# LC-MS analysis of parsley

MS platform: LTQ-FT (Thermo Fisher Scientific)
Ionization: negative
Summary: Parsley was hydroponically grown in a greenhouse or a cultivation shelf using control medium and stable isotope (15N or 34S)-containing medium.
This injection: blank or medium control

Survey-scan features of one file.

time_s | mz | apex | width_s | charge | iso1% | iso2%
5129 | 389.2358 | 9.9e2 | 19 | - | - | -
5129 | 271.2278 | 9.1e2 | 50 | - | - | -
5129 | 483.4001 | 7.4e2 | 28 | - | - | -
5132 | 789.6392 | 1.8e3 | 31 | - | - | -
5132 | 299.2590 | 1.1e3 | 145 | - | - | -
5132 | 368.5060 | 1.0e3 | 22 | - | - | -
5132 | 325.1553 | 9.8e2 | 19 | - | - | -
5132 | 921.2492 | 9.4e2 | 25 | - | - | -
5132 | 394.8276 | 7.2e2 | 22 | - | - | -
5134 | 339.2359 | 1.5e3 | 33 | - | - | -
5134 | 439.2731 | 1.0e3 | 36 | - | - | -
5137 | 614.1861 | 2.5e3 | 14 | - | - | -
5137 | 371.2258 | 9.3e2 | 100 | - | - | -
5137 | 311.2225 | 7.9e2 | 83 | - | - | -
5137 | 297.8226 | 7.3e2 | 67 | - | - | -
5140 | 1106.2272 | 8.0e2 | 25 | - | - | -
5140 | 381.2597 | 7.5e2 | 47 | - | - | -
5140 | 517.9689 | 7.1e2 | 45 | - | - | -
5140 | 263.2174 | 7.1e2 | 28 | - | - | -
5140 | 425.2122 | 7.1e2 | 61 | - | - | -
5143 | 804.5658 | 7.6e2 | 72 | - | - | -
5145 | 405.2677 | 1.9e3 | 42 | - | - | -
5145 | 614.1241 | 1.5e3 | 11 | - | - | -
5148 | 394.8174 | 8.6e2 | 48 | - | - | -
5148 | 325.1413 | 8.3e2 | 92 | - | - | -
5148 | 834.5209 | 8.3e2 | 8 | - | - | -
5148 | 431.2418 | 7.7e2 | 17 | - | - | -
5151 | 408.2865 | 8.6e2 | 45 | - | - | -
5151 | 394.8123 | 8.0e2 | 44 | - | - | -
5151 | 424.2735 | 7.6e2 | 22 | - | - | -
5157 | 690.9137 | 2.1e3 | 20 | - | - | -
5157 | 502.4890 | 1.3e3 | 22 | - | - | -
5157 | 515.1500 | 1.0e3 | 20 | - | - | -
5157 | 439.2830 | 8.0e2 | 11 | - | - | -
5157 | 750.9942 | 7.5e2 | 17 | - | - | -
5157 | 347.2438 | 7.0e2 | 34 | - | - | -
5159 | 405.2678 | 1.8e3 | 56 | - | - | -
5159 | 243.1965 | 1.2e3 | 53 | - | - | -
5159 | 392.2914 | 9.7e2 | 61 | - | - | -
5159 | 520.9693 | 8.0e2 | 136 | - | - | -
5159 | 527.0764 | 7.4e2 | 31 | - | - | -
5162 | 552.7418 | 2.4e3 | 39 | - | - | -
5162 | 435.2419 | 2.1e3 | 86 | - | - | -
5162 | 789.6287 | 2.1e3 | 67 | - | - | -
5162 | 921.2312 | 1.2e3 | 53 | - | - | -
5162 | 325.1451 | 1.1e3 | 45 | - | - | -
5162 | 460.6189 | 7.8e2 | 22 | - | - | -
5162 | 263.2123 | 7.2e2 | 48 | - | - | -
5162 | 532.1306 | 7.0e2 | 56 | - | - | -
5165 | 502.4979 | 1.5e3 | 20 | - | - | -
5165 | 345.4689 | 1.3e3 | 48 | - | - | -
5165 | 368.4980 | 1.1e3 | 50 | - | - | -
5168 | 1381.8190 | 2.2e3 | 67 | - | - | -
5168 | 1105.4641 | 2.1e3 | 67 | - | - | -
5168 | 454.2740 | 1.7e3 | 42 | - | - | -
5168 | 345.4714 | 1.6e3 | 17 | - | - | -
5168 | 325.1510 | 1.2e3 | 20 | - | - | -
5168 | 425.1960 | 1.1e3 | 17 | - | - | -
5168 | 963.5447 | 1.0e3 | 75 | - | - | -
5168 | 251.2512 | 8.6e2 | 22 | - | - | -
5168 | 271.2279 | 8.6e2 | 31 | - | - | -
5168 | 450.2253 | 8.0e2 | 45 | - | - | -
5168 | 240.3308 | 7.7e2 | 42 | - | - | -
5171 | 251.0714 | 1.6e3 | 59 | - | - | -
5171 | 690.8894 | 8.9e2 | 17 | - | - | -
5173 | 313.2384 | 1.6e3 | 73 | - | - | -
5173 | 518.0931 | 1.4e3 | 62 | - | - | -
5173 | 399.2516 | 8.1e2 | 48 | - | - | -
5173 | 502.5056 | 7.3e2 | 22 | - | - | -
5176 | 435.2418 | 2.3e3 | 14 | - | - | -
5176 | 1105.4302 | 1.6e3 | 14 | - | - | -
5176 | 470.2425 | 1.2e3 | 67 | - | - | -
5176 | 345.4577 | 1.0e3 | 17 | - | - | -
5176 | 517.4722 | 8.0e2 | 39 | - | - | -
5179 | 690.9034 | 2.3e3 | 17 | - | - | -
5179 | 449.3123 | 9.9e2 | 11 | - | - | -
5182 | 359.2621 | 1.7e3 | 81 | - | - | -
5182 | 502.4790 | 1.2e3 | 20 | - | - | -
5182 | 375.2569 | 1.1e3 | 50 | - | - | -
5182 | 921.2021 | 1.0e3 | 36 | - | - | -
5182 | 368.4870 | 8.9e2 | 45 | - | - | -
5182 | 538.0955 | 8.1e2 | 117 | - | - | -
5182 | 521.2198 | 7.4e2 | 20 | - | - | -
5185 | 752.5314 | 1.3e3 | 22 | - | - | -
5185 | 392.2917 | 1.1e3 | 109 | - | - | -
5185 | 564.2802 | 9.5e2 | 70 | - | - | -
5185 | 343.2672 | 9.2e2 | 61 | - | - | -
5185 | 475.2136 | 7.4e2 | 20 | - | - | -
5187 | 443.2419 | 1.7e3 | 78 | - | - | -
5187 | 368.4999 | 1.2e3 | 47 | - | - | -
5190 | 435.2420 | 1.8e3 | 17 | - | - | -
5193 | 690.9617 | 1.6e3 | 22 | - | - | -
5193 | 467.2318 | 1.2e3 | 109 | - | - | -
5193 | 785.4517 | 9.4e2 | 73 | - | - | -
5193 | 519.9647 | 8.3e2 | 34 | - | - | -
5193 | 393.2233 | 7.7e2 | 61 | - | - | -
5193 | 481.4590 | 6.9e2 | 22 | - | - | -
5193 | 325.1507 | 6.8e2 | 25 | - | - | -
5196 | 803.5632 | 2.4e3 | 448 | - | - | -
5196 | 1381.8198 | 2.0e3 | 28 | - | - | -
5196 | 345.4685 | 1.2e3 | 36 | - | - | -
5196 | 394.8212 | 1.0e3 | 22 | - | - | -
5196 | 325.1465 | 1.0e3 | 36 | - | - | -
5199 | 690.9105 | 2.2e3 | 8 | - | - | -
5199 | 368.4915 | 9.4e2 | 34 | - | - | -
5199 | 517.9688 | 7.2e2 | 34 | - | - | -
5201 | 271.2277 | 1.0e3 | 31 | - | - | -
5204 | 552.7576 | 2.5e3 | 31 | - | - | -
5204 | 502.5060 | 1.3e3 | 31 | - | - | -
5204 | 368.5058 | 1.1e3 | 25 | - | - | -
5204 | 417.2309 | 9.8e2 | 39 | - | - | -
5204 | 358.2500 | 9.4e2 | 50 | - | - | -
5210 | 243.1960 | 9.8e2 | 34 | - | - | -
5210 | 1165.9885 | 7.2e2 | 50 | - | - | -
5215 | 690.8905 | 2.5e3 | 14 | - | - | -
5215 | 552.7181 | 2.4e3 | 11 | - | - | -
5215 | 519.5896 | 1.4e3 | 48 | - | - | -
5218 | 502.4873 | 1.7e3 | 14 | - | - | -
5218 | 842.1182 | 8.7e2 | 162 | - | - | -
5218 | 449.3820 | 8.7e2 | 45 | - | - | -
5221 | 828.5751 | 8.7e2 | 53 | - | - | -
5224 | 552.7313 | 2.4e3 | 36 | - | - | -
5224 | 425.1806 | 9.2e2 | 39 | - | - | -
5224 | 263.2103 | 8.8e2 | 14 | - | - | -
5224 | 394.8111 | 8.4e2 | 25 | - | - | -
5224 | 565.6113 | 7.6e2 | 34 | - | - | -
5224 | 844.0946 | 6.8e2 | 28 | - | - | -
5227 | 359.2621 | 1.7e3 | 36 | - | - | -
5227 | 580.9637 | 1.5e3 | 117 | - | - | -
5227 | 405.2676 | 1.5e3 | 25 | - | - | -
5227 | 339.2360 | 1.4e3 | 98 | - | - | -
5227 | 921.2116 | 1.2e3 | 11 | - | - | -
5227 | 960.9710 | 9.7e2 | 231 | - | - | -
5227 | 257.2123 | 8.7e2 | 33 | - | - | -
5229 | 482.4273 | 1.2e3 | 25 | - | - | -
5229 | 345.4643 | 1.1e3 | 39 | - | - | -
5229 | 232.9246 | 6.8e2 | 45 | - | - | -
5232 | 435.2418 | 2.1e3 | 48 | - | - | -
5235 | 518.0932 | 1.5e3 | 122 | - | - | -
5235 | 445.2206 | 7.1e2 | 103 | - | - | -
5238 | 789.6357 | 1.9e3 | 39 | - | - | -
5238 | 353.2151 | 1.2e3 | 142 | - | - | -
5238 | 394.8258 | 1.1e3 | 34 | - | - | -
5238 | 389.2364 | 9.9e2 | 114 | - | - | -
5238 | 445.2387 | 9.2e2 | 31 | - | - | -
5238 | 747.8711 | 7.0e2 | 31 | - | - | -
5240 | 429.2443 | 2.0e3 | 126 | - | - | -
5240 | 502.5063 | 1.2e3 | 25 | - | - | -
5240 | 424.2736 | 1.0e3 | 36 | - | - | -
5240 | 461.2341 | 8.7e2 | 70 | - | - | -
5240 | 957.1344 | 8.5e2 | 75 | - | - | -
5240 | 804.5651 | 7.0e2 | 45 | - | - | -
5243 | 1106.3029 | 1.1e3 | 20 | - | - | -
5243 | 417.2308 | 1.0e3 | 22 | - | - | -
5243 | 749.4294 | 8.9e2 | 156 | - | - | -
5243 | 390.2759 | 8.3e2 | 100 | - | - | -
5243 | 450.2256 | 7.6e2 | 34 | - | - | -
5243 | 530.9657 | 6.9e2 | 48 | - | - | -
5246 | 552.1381 | 1.6e3 | 22 | - | - | -
5246 | 325.1496 | 1.2e3 | 31 | - | - | -
5246 | 425.1904 | 9.7e2 | 20 | - | - | -
5246 | 517.5964 | 9.3e2 | 209 | - | - | -
5246 | 394.8221 | 9.2e2 | 25 | - | - | -
5246 | 399.2517 | 8.3e2 | 50 | - | - | -
5246 | 431.2414 | 7.6e2 | 48 | - | - | -
5249 | 789.6506 | 1.7e3 | 11 | - | - | -
5249 | 786.4448 | 1.6e3 | 28 | - | - | -
5249 | 251.0716 | 1.2e3 | 28 | - | - | -
5249 | 425.2128 | 9.4e2 | 83 | - | - | -
5249 | 325.1536 | 8.0e2 | 31 | - | - | -
5252 | 408.2685 | 8.9e2 | 45 | - | - | -
5252 | 519.9656 | 8.8e2 | 28 | - | - | -
5254 | 339.2360 | 1.4e3 | 20 | - | - | -
5254 | 405.2674 | 1.3e3 | 14 | - | - | -
5254 | 345.4724 | 9.4e2 | 25 | - | - | -
5257 | 552.7352 | 1.0e3 | 20 | - | - | -
5260 | 552.7509 | 2.5e3 | 34 | - | - | -
5260 | 1381.8300 | 2.0e3 | 50 | - | - | -
5260 | 502.5002 | 1.6e3 | 34 | - | - | -
5260 | 315.2538 | 1.3e3 | 14 | - | - | -
5263 | 404.2556 | 1.0e3 | 20 | - | - | -
5263 | 425.1963 | 9.7e2 | 56 | - | - | -
5266 | 243.1964 | 2.2e3 | 53 | - | - | -
5266 | 552.7256 | 2.0e3 | 28 | - | - | -
5266 | 251.0713 | 1.7e3 | 89 | - | - | -
5266 | 368.4837 | 1.1e3 | 22 | - | - | -
5266 | 397.1080 | 7.9e2 | 39 | - | - | -
5268 | 343.2670 | 7.6e2 | 72 | - | - | -
5271 | 570.1984 | 2.4e3 | 14 | - | - | -
5271 | 490.1295 | 2.2e3 | 14 | - | - | -
5271 | 804.5055 | 2.1e3 | 22 | 1 | 39 | -
5271 | 502.4913 | 1.9e3 | 19 | - | - | -
5271 | 854.4887 | 1.9e3 | 14 | - | - | -
5271 | 527.0761 | 1.1e3 | 108 | - | - | -
5271 | 394.8163 | 9.5e2 | 25 | - | - | -
5274 | 492.1267 | 2.4e3 | 14 | - | - | -
5274 | 1381.7720 | 2.3e3 | 36 | - | - | -
5274 | 483.7247 | 2.0e3 | 309 | - | - | -
5274 | 480.8151 | 1.3e3 | 398 | - | - | -
5274 | 345.4562 | 1.0e3 | 25 | - | - | -
5274 | 1089.8012 | 1.0e3 | 17 | - | - | -
5274 | 517.9689 | 9.9e2 | 25 | - | - | -
5274 | 517.8448 | 9.8e2 | 17 | - | - | -
5274 | 1088.7970 | 7.5e2 | 31 | - | - | -
5274 | 602.1705 | 7.2e2 | 14 | - | - | -
5279 | 1105.4382 | 1.9e3 | 39 | - | - | -
5285 | 380.9764 | 1.1e3 | 11 | - | - | -
5285 | 329.2331 | 8.8e2 | 44 | - | - | -
5285 | 445.2204 | 7.2e2 | 41 | - | - | -
5288 | 443.2420 | 2.0e3 | 80 | - | - | -
5288 | 339.2358 | 1.1e3 | 25 | - | - | -
5288 | 619.4613 | 8.9e2 | 22 | - | - | -
5290 | 271.2277 | 1.2e3 | 67 | - | - | -
5290 | 417.2311 | 1.1e3 | 41 | - | - | -
5290 | 325.1369 | 9.6e2 | 72 | - | - | -
5290 | 532.1302 | 8.3e2 | 50 | - | - | -
5293 | 243.1963 | 2.4e3 | 33 | 1 | 21 | -
5293 | 789.6009 | 2.0e3 | 36 | - | - | -
5293 | 251.0714 | 1.5e3 | 28 | - | - | -
5293 | 502.4809 | 1.5e3 | 58 | - | - | -
5293 | 331.2488 | 1.5e3 | 47 | - | - | -
5293 | 345.4581 | 1.1e3 | 33 | - | - | -
5296 | 690.8951 | 2.3e3 | 8 | - | - | -
5296 | 380.9765 | 1.5e3 | 39 | - | - | -
5296 | 448.2624 | 8.6e2 | 130 | - | - | -
5299 | 552.7380 | 2.5e3 | 55 | - | - | -
5299 | 520.0905 | 1.1e3 | 100 | - | - | -
5299 | 425.1863 | 1.1e3 | 39 | - | - | -
5299 | 448.5416 | 9.8e2 | 145 | - | - | -
5299 | 536.0986 | 8.7e2 | 41 | - | - | -
5299 | 285.0284 | 8.3e2 | 25 | - | - | -
5304 | 550.1411 | 2.1e3 | 25 | - | - | -
5304 | 1105.4572 | 2.1e3 | 44 | - | - | -
5304 | 368.4992 | 1.5e3 | 19 | - | - | -
5304 | 339.2360 | 1.5e3 | 64 | - | - | -
5304 | 325.1459 | 1.5e3 | 58 | - | - | -
5304 | 921.2313 | 1.4e3 | 19 | - | - | -
5304 | 271.2276 | 1.1e3 | 44 | - | - | -
5304 | 394.8210 | 1.1e3 | 17 | - | - | -
5304 | 620.1803 | 1.1e3 | 72 | - | - | -
5304 | 251.2492 | 9.3e2 | 22 | - | - | -
5304 | 670.7165 | 7.2e2 | 28 | - | - | -
5307 | 492.1265 | 1.9e3 | 17 | - | - | -
5307 | 331.2488 | 1.8e3 | 80 | - | - | -
5307 | 855.4909 | 1.2e3 | 22 | - | - | -
5307 | 564.2802 | 9.3e2 | 44 | - | - | -
5307 | 534.1258 | 9.2e2 | 22 | - | - | -
5310 | 375.2571 | 9.2e2 | 41 | - | - | -
5310 | 325.1526 | 9.0e2 | 19 | - | - | -
5310 | 371.2252 | 8.3e2 | 25 | - | - | -
5313 | 435.2419 | 2.5e3 | 176 | - | - | -
5313 | 299.2590 | 1.4e3 | 64 | - | - | -
5313 | 1165.9895 | 9.7e2 | 64 | - | - | -
5315 | 552.7270 | 2.4e3 | 22 | - | - | -
5315 | 429.2442 | 1.5e3 | 17 | - | - | -
5315 | 368.4873 | 1.2e3 | 14 | - | - | -
5315 | 704.5679 | 7.3e2 | 47 | - | - | -
5315 | 225.0619 | 7.0e2 | 41 | - | - | -
5318 | 395.2385 | 7.5e2 | 39 | - | - | -
5318 | 804.5665 | 7.2e2 | 55 | - | - | -
5324 | 347.2438 | 8.9e2 | 50 | - | - | -
5324 | 602.1701 | 8.8e2 | 25 | - | - | -
5326 | 1381.7730 | 2.0e3 | 14 | - | - | -
5326 | 789.5995 | 1.8e3 | 25 | - | - | -
5326 | 1105.4301 | 1.7e3 | 19 | - | - | -
5326 | 502.4725 | 8.5e2 | 25 | - | - | -
5326 | 552.7093 | 8.4e2 | 17 | - | - | -
5326 | 690.8791 | 7.5e2 | 19 | - | - | -
5329 | 614.1260 | 1.5e3 | 17 | - | - | -
5329 | 257.2123 | 1.3e3 | 25 | - | - | -
5329 | 251.0712 | 1.3e3 | 28 | - | - | -
5329 | 799.5332 | 1.1e3 | 123 | - | - | -
5329 | 404.2553 | 9.1e2 | 75 | - | - | -
5332 | 454.2742 | 1.6e3 | 85 | - | - | -
5332 | 380.9765 | 1.2e3 | 80 | - | - | -
5332 | 1106.3312 | 9.2e2 | 33 | - | - | -
5332 | 451.2914 | 8.9e2 | 66 | - | - | -
5335 | 789.6144 | 1.8e3 | 28 | - | - | -
5335 | 392.2916 | 1.2e3 | 44 | - | - | -
5335 | 345.4629 | 1.2e3 | 28 | - | - | -
5335 | 785.4507 | 8.1e2 | 30 | - | - | -
5338 | 257.2121 | 1.1e3 | 47 | - | - | -
5338 | 425.1837 | 1.0e3 | 61 | - | - | -
5338 | 368.4963 | 9.6e2 | 22 | - | - | -
5338 | 460.6164 | 7.7e2 | 39 | - | - | -
5340 | 834.5207 | 1.0e3 | 64 | - | - | -
5340 | 520.0901 | 1.0e3 | 47 | - | - | -
5340 | 805.5084 | 8.6e2 | 44 | - | - | -
5340 | 251.2469 | 7.9e2 | 19 | - | - | -
5340 | 538.0959 | 7.9e2 | 25 | - | - | -
5340 | 527.0765 | 7.7e2 | 31 | - | - | -
5343 | 1106.2893 | 1.2e3 | 17 | - | - | -
5349 | 313.2384 | 1.9e3 | 172 | - | - | -
5349 | 405.2676 | 1.7e3 | 102 | - | - | -
5349 | 552.7624 | 1.6e3 | 19 | - | - | -
5349 | 789.6517 | 1.5e3 | 17 | - | - | -
5349 | 325.1528 | 1.0e3 | 19 | - | - | -
5349 | 453.2523 | 9.5e2 | 66 | - | - | -
5351 | 442.9732 | 1.3e3 | 30 | - | - | -
5351 | 299.2591 | 1.3e3 | 82 | - | - | -
5351 | 502.5088 | 8.3e2 | 19 | - | - | -
5351 | 431.2407 | 7.6e2 | 39 | - | - | -
5354 | 789.6300 | 2.1e3 | 22 | - | - | -
5354 | 786.4437 | 1.9e3 | 11 | 1 | 44 | -
5354 | 1105.4692 | 1.8e3 | 33 | - | - | -
5354 | 490.1293 | 1.6e3 | 19 | - | - | -
5354 | 408.2682 | 9.3e2 | 107 | - | - | -
5354 | 520.8438 | 8.2e2 | 17 | - | - | -
5357 | 502.4948 | 1.6e3 | 28 | - | - | -
5357 | 444.9726 | 1.3e3 | 137 | - | - | -
5357 | 425.2117 | 9.9e2 | 53 | - | - | -
5357 | 394.8188 | 9.9e2 | 28 | - | - | -
5360 | 485.2826 | 9.1e2 | 102 | - | - | -
5360 | 395.2389 | 8.2e2 | 36 | - | - | -
5360 | 310.9016 | 7.6e2 | 17 | - | - | -
5360 | 461.2344 | 7.4e2 | 114 | - | - | -
5362 | 789.6111 | 1.9e3 | 19 | - | - | -
5362 | 345.4648 | 9.1e2 | 33 | - | - | -
5362 | 963.5453 | 8.1e2 | 33 | - | - | -
5362 | 454.2696 | 7.1e2 | 33 | - | - | -
5365 | 1105.4400 | 2.0e3 | 17 | - | - | -
5365 | 502.4877 | 1.7e3 | 58 | - | - | -
5365 | 921.2084 | 1.5e3 | 14 | - | - | -
5365 | 345.4603 | 1.3e3 | 28 | - | - | -
5365 | 325.1396 | 1.2e3 | 20 | - | - | -
5365 | 394.8129 | 1.2e3 | 17 | - | - | -
5365 | 225.0620 | 7.4e2 | 30 | - | - | -
5368 | 431.2412 | 8.7e2 | 11 | - | - | -
5368 | 609.5372 | 7.9e2 | 39 | - | - | -
5368 | 481.5660 | 7.3e2 | 42 | - | - | -
5368 | 251.2532 | 6.9e2 | 30 | - | - | -
5374 | 614.1351 | 1.9e3 | 17 | - | - | -
5374 | 690.8989 | 1.6e3 | 20 | - | - | -
5374 | 329.2331 | 1.3e3 | 140 | - | - | -
5376 | 251.0714 | 1.4e3 | 52 | - | - | -
5376 | 455.2679 | 1.1e3 | 14 | - | - | -
5376 | 451.2914 | 9.0e2 | 17 | - | - | -
5376 | 398.2576 | 7.5e2 | 19 | - | - | -
5379 | 339.2361 | 1.4e3 | 71 | - | - | -
5379 | 944.9400 | 1.1e3 | 33 | - | - | -
5379 | 521.2200 | 1.1e3 | 66 | - | - | -
5379 | 517.2608 | 7.0e2 | 25 | - | - | -
5379 | 449.9442 | 6.8e2 | 17 | - | - | -
5382 | 330.9795 | 1.1e3 | 35 | - | - | -
5382 | 390.2760 | 7.7e2 | 50 | - | - | -
5385 | 467.2318 | 1.3e3 | 36 | - | - | -
5385 | 1165.9907 | 9.2e2 | 33 | - | - | -
5385 | 611.7832 | 7.2e2 | 28 | - | - | -
5387 | 375.2934 | 1.2e3 | 187 | - | - | -
5390 | 1381.8417 | 2.5e3 | 35 | - | - | -
5390 | 789.6446 | 2.2e3 | 35 | - | - | -
5390 | 1105.4894 | 2.0e3 | 33 | - | - | -
5390 | 368.5034 | 1.4e3 | 58 | - | - | -
5390 | 921.2477 | 1.4e3 | 33 | - | - | -
5390 | 844.0943 | 9.8e2 | 38 | - | - | -
5390 | 394.8260 | 9.2e2 | 46 | - | - | -
5390 | 311.2226 | 8.6e2 | 167 | - | - | -
5390 | 481.9961 | 8.3e2 | 46 | - | - | -
5390 | 670.7175 | 7.3e2 | 30 | - | - | -
5390 | 332.2520 | 7.1e2 | 68 | - | - | -
5390 | 676.6025 | 7.0e2 | 33 | - | - | -
5390 | 481.2440 | 6.9e2 | 27 | - | - | -
5393 | 456.2632 | 1.2e3 | 190 | - | - | -
5393 | 257.2121 | 1.0e3 | 38 | - | - | -
5393 | 422.2659 | 9.7e2 | 24 | - | - | -
5395 | 517.4723 | 1.1e3 | 87 | - | - | -
5395 | 521.0949 | 1.0e3 | 154 | - | - | -
5395 | 520.8438 | 8.9e2 | 106 | - | - | -
5395 | 299.8200 | 8.1e2 | 30 | - | - | -
5398 | 502.5002 | 1.6e3 | 46 | - | - | -
5398 | 345.4709 | 1.4e3 | 90 | - | - | -
5398 | 325.1486 | 1.4e3 | 49 | - | - | -
5398 | 516.8524 | 1.1e3 | 233 | - | - | -
5398 | 263.2157 | 9.9e2 | 14 | - | - | -
5398 | 450.9795 | 8.8e2 | 43 | - | - | -
5398 | 519.3390 | 8.1e2 | 47 | - | - | -
5401 | 745.5460 | 1.0e3 | 84 | - | - | -
5401 | 747.8713 | 9.4e2 | 27 | - | - | -
5401 | 422.7976 | 8.4e2 | 49 | - | - | -
5401 | 163.8586 | 8.0e2 | 73 | - | - | -
5401 | 494.9568 | 7.8e2 | 38 | - | - | -
5404 | 454.2740 | 1.9e3 | 51 | - | - | -
5404 | 325.1444 | 1.0e3 | 74 | - | - | -
5404 | 315.2535 | 8.5e2 | 41 | - | - | -
5404 | 280.9829 | 8.0e2 | 82 | - | - | -
5406 | 552.7593 | 2.4e3 | 41 | - | - | -
5406 | 614.1856 | 1.9e3 | 27 | - | - | -
5406 | 251.0712 | 9.6e2 | 22 | - | - | -
5406 | 413.2310 | 9.3e2 | 43 | - | - | -
5406 | 325.1580 | 9.1e2 | 22 | - | - | -
5406 | 394.8332 | 8.6e2 | 27 | - | - | -
5406 | 389.2362 | 8.6e2 | 65 | - | - | -
5406 | 614.0451 | 7.0e2 | 32 | - | - | -
5409 | 690.9554 | 1.8e3 | 27 | - | - | -
5409 | 470.2426 | 1.5e3 | 27 | - | - | -
5409 | 957.1355 | 1.2e3 | 179 | - | - | -
5409 | 395.2385 | 1.0e3 | 73 | - | - | -
5409 | 494.9595 | 6.8e2 | 27 | - | - | -
5412 | 359.2622 | 2.0e3 | 159 | - | - | -
5412 | 833.5176 | 1.5e3 | 54 | - | - | -
